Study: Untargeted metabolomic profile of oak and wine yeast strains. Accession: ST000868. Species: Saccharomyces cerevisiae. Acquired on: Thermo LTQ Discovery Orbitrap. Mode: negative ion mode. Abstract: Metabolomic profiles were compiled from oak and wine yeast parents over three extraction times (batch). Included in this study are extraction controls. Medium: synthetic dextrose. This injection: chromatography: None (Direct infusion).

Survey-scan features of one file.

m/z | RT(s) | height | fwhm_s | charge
76.963 | 29 | 3.0e4 | 9 | -
328.850 | 30 | 4.5e4 | 9 | -
438.816 | 30 | 3.4e4 | 4 | -
399.748 | 30 | 3.2e4 | 7 | -
262.878 | 30 | 4.8e4 | 13 | -
308.838 | 30 | 3.0e4 | 9 | -
382.819 | 31 | 4.5e4 | 6 | -
220.981 | 31 | 3.9e4 | 6 | -
323.191 | 31 | 4.4e4 | 8 | -
188.904 | 32 | 3.4e4 | 4 | -
357.067 | 33 | 2.8e4 | 4 | -
183.025 | 33 | 2.5e4 | 3 | -
225.008 | 34 | 5.3e4 | 10 | -
322.883 | 34 | 3.0e4 | 3 | -
439.274 | 34 | 3.4e4 | 9 | -
432.817 | 35 | 3.4e4 | 3 | -
282.253 | 36 | 4.3e4 | 6 | -
250.907 | 36 | 5.0e4 | 15 | -
318.121 | 37 | 3.0e4 | 5 | -
269.249 | 37 | 3.8e4 | 9 | -
234.933 | 37 | 3.7e4 | 6 | -
94.981 | 38 | 2.9e6 | 29 | -
103.041 | 38 | 4.4e5 | 17 | -
144.976 | 38 | 1.3e5 | 4 | -
122.968 | 38 | 1.3e5 | 13 | -
295.265 | 38 | 3.8e4 | 8 | -
75.963 | 38 | 3.1e4 | 4 | -
216.005 | 38 | 4.3e4 | 11 | -
196.848 | 39 | 3.1e4 | 3 | -
680.355 | 39 | 4.5e4 | 5 | -
322.884 | 41 | 5.2e4 | 6 | -
253.218 | 42 | 3.5e4 | 3 | -
